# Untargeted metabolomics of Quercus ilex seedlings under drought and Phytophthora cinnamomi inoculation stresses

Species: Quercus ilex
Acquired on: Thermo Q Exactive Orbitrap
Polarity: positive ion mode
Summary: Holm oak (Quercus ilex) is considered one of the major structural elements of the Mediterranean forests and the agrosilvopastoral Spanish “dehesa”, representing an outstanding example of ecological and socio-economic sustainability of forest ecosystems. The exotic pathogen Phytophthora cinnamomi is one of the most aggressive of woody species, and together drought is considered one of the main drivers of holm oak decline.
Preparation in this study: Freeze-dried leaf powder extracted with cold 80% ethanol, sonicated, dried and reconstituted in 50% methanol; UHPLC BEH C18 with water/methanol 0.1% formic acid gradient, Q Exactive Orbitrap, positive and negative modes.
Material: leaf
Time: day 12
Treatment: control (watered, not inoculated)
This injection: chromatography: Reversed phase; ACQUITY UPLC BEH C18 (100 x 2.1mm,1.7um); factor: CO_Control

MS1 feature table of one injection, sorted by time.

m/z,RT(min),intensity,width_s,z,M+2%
303.1223,3.79,2.0e6,3,1,-
349.1963,3.79,1.9e6,3,1,-
479.1727,3.81,4.8e6,3,1,5
485.1281,3.81,3.1e6,3,1,-
502.1547,3.81,2.6e6,3,1,-
515.1726,3.81,1.9e6,3,1,-
315.0705,3.81,1.7e6,3,1,-
421.1122,3.81,1.4e6,3,1,-
443.1517,3.82,5.2e6,3,1,-
165.0543,3.82,1.8e6,4,-,-
349.0889,3.82,1.3e6,3,1,-
179.0335,3.83,1.5e6,4,1,-
227.0910,3.84,4.0e6,3,1,-
205.1220,3.84,2.7e6,3,1,-
463.1566,3.84,5.6e6,3,1,5
183.0649,3.84,2.2e6,3,1,-
225.0754,3.84,1.5e6,3,-,-
147.0438,3.84,1.4e6,5,-,-
229.1406,3.85,1.4e6,3,-,-
199.0574,3.86,4.2e6,3,1,-
167.0701,3.86,2.7e6,5,1,-
441.0997,3.86,2.2e6,3,1,-
251.0885,3.86,1.8e6,3,1,-
229.1067,3.86,1.8e6,3,1,-
211.0962,3.86,1.6e6,3,1,-
436.1441,3.87,1.5e6,3,1,-
209.1144,3.87,1.4e6,3,1,-
155.0336,3.87,1.3e6,4,-,-
438.1023,3.87,2.2e6,3,1,-
309.0576,3.87,1.9e6,3,1,-
271.1170,3.87,1.5e6,3,1,-
151.1115,3.87,1.4e6,5,1,-
577.1332,3.88,1.8e6,4,-,-
867.2118,3.89,1.1e7,4,1,15
406.1102,3.89,5.4e6,3,1,-
222.0758,3.89,4.7e6,3,1,-
209.0806,3.89,4.6e6,4,1,-
267.1563,3.89,1.7e6,3,1,-
493.1672,3.90,4.2e6,3,1,4
317.1015,3.90,2.9e6,4,1,-
227.1249,3.90,2.7e6,3,1,-
156.1017,3.91,2.1e6,3,1,-
179.0336,3.93,3.6e6,3,1,-
441.1360,3.93,1.9e6,3,1,-
315.0706,3.94,5.4e6,4,1,-
153.0179,3.94,2.2e6,5,1,-
260.1853,3.94,2.0e6,2,1,-
288.2166,3.94,1.7e6,3,1,-
225.1481,3.94,1.4e6,3,1,-
169.0493,3.96,1.5e6,5,1,-
462.2327,3.96,2.1e6,2,1,-
467.1881,3.97,9.5e6,2,1,4
477.0996,3.97,3.9e6,3,1,-
281.1468,3.97,2.2e6,3,1,-
247.1325,3.97,1.5e6,3,1,-
199.0575,3.97,1.2e7,3,1,-
131.0701,3.97,2.1e6,3,-,-
259.1649,3.97,2.1e6,3,1,-
427.1569,3.97,2.1e6,3,1,-
404.1334,3.97,1.8e6,3,1,-
731.1599,3.99,1.1e7,3,1,11
441.0811,3.99,8.5e6,3,1,4
129.0544,3.99,3.2e6,25,-,-
438.1025,4.00,2.8e6,3,1,-
344.1337,4.01,9.6e6,3,1,2
372.1645,4.01,1.5e6,3,1,-
185.0810,4.01,7.6e6,3,1,-
347.1332,4.01,2.2e6,3,1,-
165.0544,4.01,1.7e6,5,1,-
451.1225,4.01,1.5e6,3,1,-
349.0891,4.02,1.0e7,3,1,3
153.1272,4.02,9.8e6,3,1,-
581.1648,4.02,7.6e6,3,1,7
211.1302,4.02,7.6e6,3,1,-
439.1228,4.02,5.5e6,3,1,-
135.1166,4.02,4.8e6,3,1,-
421.1123,4.02,3.8e6,3,1,-
163.0751,4.02,2.3e6,10,-,-
305.1567,4.02,2.3e6,3,1,-
461.1048,4.02,2.0e6,3,1,-
369.1151,4.02,1.3e6,2,1,-
116.9857,4.02,1.1e7,30,-,-
386.1593,4.02,8.7e6,4,-,-
179.0700,4.02,2.0e6,5,1,-
281.0993,4.03,1.0e7,2,1,-
259.1173,4.03,2.9e6,2,1,-
167.0702,4.03,1.7e6,3,-,-
147.0438,4.03,5.0e6,3,1,-
317.1016,4.03,2.5e6,3,1,-
309.0964,4.03,2.2e6,3,1,-
231.1125,4.03,1.8e6,3,1,-
479.1727,4.04,5.2e6,3,1,5
371.1670,4.05,1.9e6,4,-,-
156.1017,4.06,9.5e6,3,1,-
351.1545,4.06,3.5e6,2,1,-
209.1146,4.07,8.9e6,2,1,-
151.1115,4.07,7.2e6,3,1,-
193.0858,4.07,5.3e6,3,1,5
395.1306,4.07,4.6e6,3,1,-
232.1904,4.07,4.2e6,2,1,-
133.1009,4.07,3.3e6,3,1,-
164.9842,4.07,2.8e6,122,-,-
107.0853,4.07,2.5e6,3,1,-
123.1166,4.07,2.4e6,3,1,-
204.1592,4.07,1.0e7,2,1,-
649.2117,4.07,1.8e6,2,1,-
221.0780,4.08,1.6e6,2,-,-
181.0857,4.08,1.5e6,3,-,-
357.1173,4.08,1.4e6,3,1,20
551.1725,4.08,2.2e6,5,1,-
391.1568,4.08,2.2e6,3,1,-
293.0288,4.09,8.1e6,3,1,2
223.1325,4.09,1.8e6,3,1,-
731.1593,4.11,2.7e6,2,1,11
438.1023,4.11,2.7e6,2,1,-
275.0909,4.11,2.3e6,3,1,-
116.9857,4.11,1.2e7,5,-,-
221.1168,4.12,1.5e6,2,1,-
279.1199,4.12,1.5e6,2,1,-
595.1437,4.12,1.3e6,3,1,-
153.0543,4.12,1.4e6,6,-,-
185.0779,4.13,8.0e6,3,1,-
449.1623,4.13,1.4e6,3,1,-
302.1231,4.14,1.2e7,2,1,2
324.1050,4.14,1.1e7,2,1,2
398.2015,4.14,3.7e6,2,1,-
319.1495,4.14,3.7e6,2,1,-
501.1571,4.14,3.4e6,2,1,-
182.0809,4.14,2.8e6,2,1,-
140.0704,4.14,2.3e6,2,-,-
347.1807,4.14,1.9e6,2,1,-
496.2017,4.14,1.4e6,2,1,-
127.0751,4.14,1.3e6,3,-,-
649.2117,4.14,1.3e6,3,1,-
116.9857,4.14,1.1e7,3,-,-
156.1017,4.14,2.8e6,3,1,-
481.1672,4.14,2.6e6,2,-,-
197.0807,4.15,7.6e6,2,1,-
219.0625,4.15,3.0e6,2,1,-
381.1150,4.15,1.4e6,2,1,-
365.1201,4.15,2.0e6,2,1,-
360.1647,4.15,1.8e6,2,1,-
325.1252,4.16,1.8e6,2,1,-
312.1649,4.18,1.0e7,3,1,2
147.0438,4.18,7.3e6,2,1,-
340.1961,4.18,4.3e6,3,1,-
265.1042,4.18,3.8e6,3,1,-
295.1383,4.18,1.7e6,3,1,-
495.1464,4.18,3.2e6,3,1,-
243.1223,4.18,2.4e6,3,1,-
309.0964,4.19,3.1e6,3,1,-
483.1464,4.19,1.1e7,4,1,-
461.1645,4.19,2.4e6,4,1,-
321.0963,4.19,1.4e6,3,1,-
107.0489,4.20,1.1e7,3,1,-
385.2802,4.20,4.7e6,2,1,-
365.0990,4.20,4.1e6,3,1,5
271.0595,4.20,2.5e6,3,1,-
165.0906,4.20,2.0e6,3,1,-
601.1306,4.20,5.6e6,3,1,7
127.0387,4.20,5.0e6,185,-,-
577.1331,4.20,1.8e6,4,1,-
339.2750,4.20,1.5e6,3,-,-
372.1436,4.21,9.3e6,4,1,3
405.1361,4.21,4.0e6,3,1,-
411.1253,4.22,2.8e6,2,1,-
325.0469,4.22,2.6e6,3,1,33
403.1017,4.22,2.2e6,2,1,-
227.1248,4.23,1.6e6,3,-,-
565.1884,4.24,1.2e7,3,1,6
363.1433,4.24,8.7e6,3,1,3
163.0751,4.24,7.8e6,3,1,-
487.2014,4.24,5.2e6,3,1,4
131.0489,4.24,4.3e6,3,1,-
504.2279,4.24,2.8e6,2,1,-
560.2330,4.24,2.0e6,2,1,-
519.2040,4.24,1.8e6,4,1,-
595.1439,4.24,1.5e6,3,1,-
595.1985,4.24,1.4e6,3,1,-
438.1387,4.24,1.3e6,3,1,-
237.0729,4.24,2.2e6,3,1,-
393.1534,4.24,1.7e6,3,1,-
193.0860,4.24,1.7e6,2,1,-
185.1171,4.26,1.5e6,6,-,-
129.0543,4.26,3.0e6,6,-,-
497.1619,4.26,1.9e6,3,1,-
463.1565,4.26,1.4e6,3,1,-
227.0910,4.27,2.2e6,4,1,-
386.1592,4.27,1.8e6,3,-,-
358.1489,4.27,1.6e6,2,1,-
449.1621,4.27,1.4e6,3,-,-
387.1279,4.27,4.1e6,2,1,-
313.0677,4.27,3.0e6,2,1,-
420.1856,4.27,2.7e6,3,1,-
409.1098,4.27,2.3e6,2,1,-
193.0831,4.27,1.9e6,2,1,-
404.1545,4.27,1.9e6,2,1,-
425.1410,4.28,4.7e6,2,1,-
379.1380,4.28,1.8e6,2,1,-
317.1203,4.28,7.9e6,3,1,-
521.1832,4.28,5.4e6,3,1,-
134.9962,4.28,3.7e6,41,-,-
312.1648,4.28,2.7e6,3,1,12
481.1671,4.28,2.5e6,3,1,-
411.1255,4.28,2.2e6,3,-,-
275.0909,4.28,2.1e6,3,1,-
171.0985,4.28,2.1e6,3,-,-
378.1176,4.28,1.5e6,3,1,-
391.1569,4.29,2.8e6,3,1,-
387.1619,4.29,2.7e6,3,1,-
476.2118,4.29,1.5e6,3,1,-
181.0856,4.29,2.6e6,3,1,-
431.1540,4.30,2.5e6,3,1,-
305.1015,4.30,2.3e6,3,1,-
209.0806,4.30,2.0e6,5,1,-
493.1675,4.30,1.5e6,3,-,-
455.1157,4.30,1.5e6,3,1,-
147.0438,4.30,9.4e6,4,1,-
439.1226,4.30,5.3e6,3,1,-
309.0964,4.30,4.4e6,4,1,-
209.1533,4.30,4.1e6,6,1,-
199.0598,4.30,3.1e6,3,1,-
179.0699,4.30,2.8e6,8,-,-
165.0543,4.30,1.9e6,5,-,-
448.1804,4.30,1.9e6,3,1,-
370.1702,4.31,8.1e6,3,1,-
225.1480,4.31,1.9e6,5,1,-
398.2013,4.31,3.6e6,4,1,-
335.1330,4.31,2.4e6,5,1,-
145.0856,4.31,1.9e6,5,-,-
349.1487,4.31,1.7e6,3,1,13
565.1882,4.32,7.1e6,2,1,6
363.1432,4.32,5.0e6,3,1,-
163.0750,4.32,4.6e6,3,-,-
131.0489,4.32,2.5e6,3,1,-
325.0468,4.32,1.3e6,3,1,38
349.0888,4.32,1.3e6,3,-,-
219.1012,4.33,2.1e6,2,1,-
211.0962,4.33,1.6e6,5,-,-
327.1069,4.33,1.4e6,3,1,-
389.1775,4.33,7.2e6,3,1,3
436.1230,4.33,1.4e6,2,1,-
271.0596,4.34,3.6e6,3,1,-
473.1045,4.34,3.2e6,3,1,-
451.1226,4.34,1.8e6,3,1,-
199.0962,4.34,2.2e6,2,1,-
339.1657,4.34,1.9e6,3,1,-
471.0186,4.34,1.8e6,3,1,-
133.1009,4.34,1.5e6,5,-,-
209.1144,4.35,7.0e6,5,1,-
151.1115,4.35,2.9e6,5,1,-
222.0757,4.35,9.4e6,3,1,-
474.2173,4.35,7.7e6,2,1,4
457.1907,4.35,6.8e6,3,1,3
406.1101,4.35,5.4e6,3,1,-
129.0543,4.35,2.9e6,4,-,-
439.1802,4.35,2.7e6,2,1,-
403.1568,4.35,2.5e6,3,-,-
502.2483,4.35,1.4e6,3,1,-
449.1622,4.37,1.1e7,4,1,4
511.1777,4.37,6.7e6,2,1,5
205.1220,4.37,5.5e6,3,1,-
506.2224,4.37,2.7e6,2,1,-
263.1249,4.37,2.3e6,3,1,-
193.1221,4.37,7.1e6,3,1,-
342.1754,4.37,5.8e6,3,1,-
223.1325,4.37,5.6e6,3,1,-
349.1828,4.37,2.4e6,3,1,-
187.1325,4.37,1.6e6,5,1,-
344.2273,4.37,1.4e6,3,1,-
346.1855,4.37,1.3e6,3,-,-
351.1408,4.37,1.3e6,3,1,-
339.1070,4.38,7.3e6,3,1,-
203.0675,4.38,4.0e6,3,1,-
361.0888,4.38,3.3e6,3,1,-
127.0751,4.38,2.8e6,3,1,-
227.1248,4.38,2.7e6,3,1,-
163.0961,4.38,1.6e6,3,-,-
117.0908,4.38,1.5e6,3,-,-
198.1122,4.38,1.3e6,3,-,-
370.2065,4.38,1.3e6,3,-,-
123.0438,4.38,8.9e6,3,1,-
209.1533,4.38,5.6e6,3,1,-
429.2089,4.38,2.0e6,3,1,-
201.0519,4.38,2.0e6,3,1,-
437.1435,4.39,5.5e6,2,1,-
436.2170,4.39,3.3e6,4,1,-
387.1619,4.39,2.2e6,3,1,-
459.1254,4.39,1.9e6,2,1,-
371.1668,4.39,1.7e6,4,1,-
257.1380,4.40,1.0e7,4,1,-
153.0544,4.40,8.0e6,3,1,-
165.0907,4.40,4.6e6,3,1,-
493.1596,4.40,1.7e6,3,1,-
470.3693,4.40,2.2e6,2,1,-
223.0937,4.41,1.0e7,3,1,-
91.0388,4.41,2.0e6,415,-,-
867.2116,4.41,1.8e6,5,1,16
521.1832,4.41,1.0e7,3,1,4
249.0729,4.41,4.6e6,2,1,-
169.0856,4.42,5.4e6,3,1,-
134.9962,4.42,3.8e6,7,-,-
201.1118,4.42,3.4e6,3,1,-
322.1732,4.42,1.7e6,3,1,-
493.2246,4.42,1.4e6,3,1,-
309.1416,4.43,1.8e6,3,1,-
593.2007,4.43,1.5e6,3,1,-
375.1255,4.44,5.3e6,3,1,-
373.1825,4.44,1.5e6,3,-,-
329.1201,4.44,5.9e6,2,1,-
289.1277,4.44,4.1e6,3,1,-
307.1382,4.44,3.9e6,3,1,-
211.0963,4.44,1.7e6,5,1,-
233.0779,4.44,1.4e6,2,-,-
225.1093,4.45,4.7e6,2,1,-
258.1332,4.45,3.0e6,3,1,-
175.0750,4.45,2.3e6,3,1,-
263.0885,4.45,2.0e6,3,1,-
171.1012,4.45,3.8e6,3,1,-
129.0543,4.46,3.0e6,12,-,-
438.1023,4.46,2.4e6,3,1,-
419.1517,4.46,1.4e6,6,1,17
355.1017,4.46,1.3e6,3,1,-
408.1281,4.47,4.4e6,2,1,-
511.1776,4.47,2.4e6,4,-,-
293.1467,4.47,1.7e6,5,1,-
137.0595,4.47,9.5e6,3,1,-
249.1117,4.47,2.2e6,3,1,-
155.1063,4.47,1.4e6,1,-,-
227.1250,4.48,9.6e6,3,1,-
402.2115,4.48,3.8e6,2,1,-
169.0492,4.48,3.0e6,3,1,-
177.0907,4.48,1.9e6,2,1,-
425.1410,4.48,1.9e6,3,1,-
295.0784,4.48,1.6e6,2,-,-
411.1254,4.48,3.5e6,3,1,-
187.1325,4.48,3.1e6,3,1,-
195.1015,4.48,1.7e6,3,1,-
250.2008,4.48,1.6e6,3,1,-
515.1863,4.49,2.0e6,3,1,-
346.1491,4.49,6.5e6,3,1,-
445.1696,4.49,3.2e6,3,1,-
351.1045,4.50,1.2e7,3,1,2
211.1300,4.50,2.5e6,2,1,-
495.1826,4.50,2.0e6,3,1,-
309.0964,4.50,1.7e6,5,1,-
427.1931,4.50,1.4e6,2,1,-
369.1514,4.50,1.3e6,3,1,-
497.1619,4.51,3.8e6,3,1,-
325.1389,4.51,2.1e6,2,1,-
405.1361,4.51,1.6e6,3,1,-
305.0652,4.52,2.2e6,3,1,-
371.1667,4.53,4.7e6,5,1,-
219.1012,4.53,2.4e6,3,-,-
249.1118,4.53,7.0e6,2,1,-
370.1702,4.53,4.6e6,3,-,-
565.1882,4.53,4.4e6,2,1,6
363.1432,4.53,3.5e6,3,1,-
335.1331,4.53,3.0e6,4,1,-
398.2014,4.53,2.2e6,2,1,-
605.2195,4.53,2.1e6,2,1,-
349.1487,4.53,1.7e6,2,1,-
600.2641,4.53,1.7e6,2,1,-
145.0856,4.54,2.0e6,3,-,-
265.1406,4.54,2.0e6,3,1,-
391.1380,4.54,1.7e6,3,1,-
189.1270,4.54,2.0e6,3,1,-
409.1825,4.54,1.8e6,3,1,-
197.1170,4.55,3.7e6,2,1,-
408.1282,4.55,3.1e6,3,1,-
389.1775,4.55,2.8e6,3,1,-
373.1827,4.55,1.6e6,3,1,-
471.2065,4.56,5.2e6,4,1,5
550.1967,4.56,1.7e6,5,-,-
521.1832,4.56,3.6e6,3,1,4
563.1539,4.56,3.5e6,5,1,8
153.1271,4.58,3.4e6,5,1,-
211.1300,4.58,2.0e6,2,1,-
362.2407,4.58,1.5e6,3,1,-
405.1361,4.58,1.3e6,3,1,-
229.1794,4.59,2.2e6,3,1,-
545.1988,4.60,3.0e6,2,1,-
731.1595,4.60,2.2e6,3,1,13
469.1672,4.60,1.0e7,3,1,4
549.1934,4.60,6.2e6,5,-,-
225.1092,4.60,3.9e6,3,-,-
427.1565,4.60,3.1e6,2,1,-
449.1621,4.60,2.7e6,4,1,-
540.2432,4.60,2.2e6,2,1,-
285.1328,4.60,1.6e6,3,1,-
469.1317,4.60,1.4e6,3,1,-
227.1250,4.61,1.1e7,3,1,-
523.1988,4.61,5.2e6,3,1,5
187.1325,4.61,4.0e6,3,1,-
171.1012,4.61,2.6e6,3,1,-
347.1483,4.61,2.5e6,3,1,-
203.1274,4.61,1.7e6,3,-,-
153.0907,4.61,1.6e6,3,-,-
302.1957,4.63,8.3e6,3,1,-
165.0907,4.63,5.9e6,3,1,-
